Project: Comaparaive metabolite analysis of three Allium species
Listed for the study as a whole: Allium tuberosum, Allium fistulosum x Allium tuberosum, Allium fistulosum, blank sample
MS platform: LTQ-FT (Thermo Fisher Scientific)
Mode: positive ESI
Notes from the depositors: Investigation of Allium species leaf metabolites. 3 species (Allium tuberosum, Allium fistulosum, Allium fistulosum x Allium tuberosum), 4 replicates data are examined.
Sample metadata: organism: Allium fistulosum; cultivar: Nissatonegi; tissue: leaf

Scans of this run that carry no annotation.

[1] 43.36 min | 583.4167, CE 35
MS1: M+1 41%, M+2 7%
Ion m/z  Rel. Int. %
491.323  100.00
221.172  13.39
565.332  11.74
425.452  10.80
399.396  6.26
385.330  4.34
477.409  4.25

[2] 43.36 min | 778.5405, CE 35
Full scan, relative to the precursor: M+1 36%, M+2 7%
Ion m/z  Rel. Int. %
518.309  100.00
500.289  99.07
638.769  38.18
617.660  23.88
621.590  19.73
595.480  19.10
739.900  18.74
732.427  16.31
443.077  15.10
282.150  13.59

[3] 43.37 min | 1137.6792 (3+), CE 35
Ion m/z  Rel. Int. %
1444.044  100.00
1079.741  72.46
1054.475  48.75
1444.920  43.16
1119.654  28.52
1040.728  26.95
1461.902  25.12
469.379  24.13
998.021  19.96
1109.782  18.82

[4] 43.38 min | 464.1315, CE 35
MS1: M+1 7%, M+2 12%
Ion m/z  Rel. Int. %
209.102  100.00
195.096  81.20
193.108  48.41
446.267  32.91
445.161  26.73
290.112  25.39
194.118  23.28
211.058  17.43
449.346  17.07
213.055  14.86

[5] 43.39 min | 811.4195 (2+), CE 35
Ion m/z  Rel. Int. %
736.306  100.00
737.040  98.68
680.509  52.59
679.794  42.43
1164.494  29.66
788.185  28.22
722.601  24.39
666.071  18.46
1165.551  17.15
1065.474  13.65

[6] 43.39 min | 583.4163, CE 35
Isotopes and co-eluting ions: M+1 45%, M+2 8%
Ion m/z  Rel. Int. %
491.377  100.00
221.145  11.65
425.305  10.21
565.444  9.50
399.301  6.70
385.213  4.33

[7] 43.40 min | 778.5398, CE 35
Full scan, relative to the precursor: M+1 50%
Ion m/z  Rel. Int. %
500.238  100.00
518.419  85.94
742.285  71.63
760.566  57.28
431.032  53.52
445.008  40.48
595.020  38.94
505.085  36.47
503.175  33.81
761.345  31.96

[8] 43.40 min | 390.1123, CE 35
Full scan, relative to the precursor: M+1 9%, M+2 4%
Ion m/z  Rel. Int. %
372.199  100.00
307.948  50.78
137.008  46.58
371.177  34.74
163.967  30.83
375.094  23.23
346.130  21.77
368.376  16.94
375.985  14.17
165.105  13.64

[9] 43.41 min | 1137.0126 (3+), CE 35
Ion m/z  Rel. Int. %
1443.797  100.00
1079.606  94.38
1444.618  66.89
1119.368  63.92
1462.607  48.90
1286.126  36.33
1461.806  32.52
998.251  29.98
1091.792  25.71
975.768  24.65

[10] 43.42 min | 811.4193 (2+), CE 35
Ion m/z  Rel. Int. %
736.614  100.00
680.103  40.36
737.555  14.40
788.096  13.56
722.624  12.87
1164.509  12.49
1165.565  10.44
681.016  9.59
666.421  7.26
1065.453  6.57

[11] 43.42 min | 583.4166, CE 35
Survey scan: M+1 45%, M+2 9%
Ion m/z  Rel. Int. %
491.312  100.00
565.386  12.31
425.409  9.26
221.201  9.14
399.199  7.68
377.212  5.04
209.245  4.76
385.345  4.51

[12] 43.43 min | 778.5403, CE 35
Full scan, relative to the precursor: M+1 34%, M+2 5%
Ion m/z  Rel. Int. %
742.542  100.00
559.181  38.55
500.348  38.38
760.168  36.62
518.491  31.64
504.888  31.23
355.224  30.47
646.500  29.42
688.977  23.00
647.550  22.77
